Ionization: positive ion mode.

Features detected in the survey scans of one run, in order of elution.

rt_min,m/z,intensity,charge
2.52,368.093,1.2e2,-
2.52,147.065,9.0e1,-
2.52,399.092,5.7e1,-
2.52,237.035,5.3e1,-
2.53,534.969,1.5e2,1
2.53,423.026,7.9e1,-
2.54,142.993,9.4e1,-
2.54,344.087,5.5e1,-
2.54,182.968,5.4e1,-
2.55,434.870,6.9e1,-
2.57,265.998,1.7e2,1
2.57,182.966,6.5e1,-
2.57,434.860,6.3e1,-
2.57,432.862,6.0e1,-
2.57,117.104,5.1e1,-
2.58,384.016,1.4e2,1
2.58,358.091,1.2e2,-
2.58,717.127,1.1e2,-
2.58,169.052,9.4e1,-
2.58,387.025,7.1e1,-
2.58,342.117,6.6e1,-
2.60,161.065,2.3e2,-
2.60,132.087,8.5e1,-
2.60,195.125,7.2e1,-
2.61,158.964,1.5e2,1
2.61,194.086,1.2e2,-
2.62,322.215,4.9e1,-
2.64,221.123,1.2e2,-
2.64,140.954,7.2e1,-
2.65,154.970,8.2e1,-
2.65,276.039,7.2e1,-
2.65,177.055,4.7e1,-
2.66,271.074,1.6e2,-
2.66,128.954,6.4e1,-
2.67,289.073,1.9e2,1
2.67,770.181,4.8e1,-
2.69,140.997,1.1e2,-
2.69,142.995,5.8e1,-
2.69,137.965,5.4e1,-
2.70,141.961,1.3e2,-
2.71,138.981,9.3e1,-
2.71,158.083,8.7e1,-
2.71,353.064,5.0e1,-
2.72,114.961,6.3e1,-
2.73,140.956,6.9e1,-
2.73,133.977,5.3e1,-
2.73,341.135,5.2e1,-
2.77,723.135,1.8e2,-
2.77,725.132,1.3e2,1
2.77,575.030,8.9e1,-
2.77,457.070,6.9e1,-
2.77,529.029,5.8e1,-
2.77,540.021,2.2e2,1
2.77,458.066,1.8e2,-
2.77,775.093,1.1e2,-
2.77,748.081,7.8e1,-
2.77,204.108,7.4e1,-
2.77,298.007,6.5e1,-
2.77,772.107,5.9e1,-
2.77,361.977,5.3e1,-
2.77,771.120,5.1e1,-
2.77,145.051,4.6e1,-
2.78,189.113,2.1e2,-
2.78,773.111,1.8e2,-
2.78,898.133,1.7e2,-
2.78,698.093,1.4e2,-
2.78,1013.132,1.1e2,-
2.78,365.978,1.1e2,1
2.78,363.976,1.0e2,-
2.78,693.156,1.0e2,-
2.78,190.111,1.0e2,-
2.78,171.109,9.7e1,-
2.78,480.106,8.9e1,-
2.78,449.072,7.6e1,-
2.78,700.087,7.4e1,-
2.78,438.104,7.3e1,-
2.78,359.975,7.1e1,-
2.78,382.140,6.9e1,-
2.78,1550.163,6.6e1,-
2.78,362.976,6.5e1,-
2.78,156.086,6.3e1,-
2.78,1141.019,6.0e1,1
2.78,939.174,6.0e1,-
2.78,656.113,5.7e1,-
2.78,292.018,5.6e1,-
2.78,199.063,5.5e1,-
2.78,900.149,5.0e1,-
2.78,1140.026,4.8e1,-
2.79,850.138,1.9e2,-
2.79,852.132,1.3e2,-
2.79,698.080,1.2e2,-
2.79,851.129,7.6e1,-
2.79,608.122,5.8e1,-
2.79,422.130,5.5e1,-
2.79,451.067,5.3e1,-
2.79,727.117,5.3e1,-
2.79,364.980,5.2e1,-
2.79,124.114,5.1e1,-
2.80,836.122,1.7e2,-
2.80,838.110,1.2e2,-
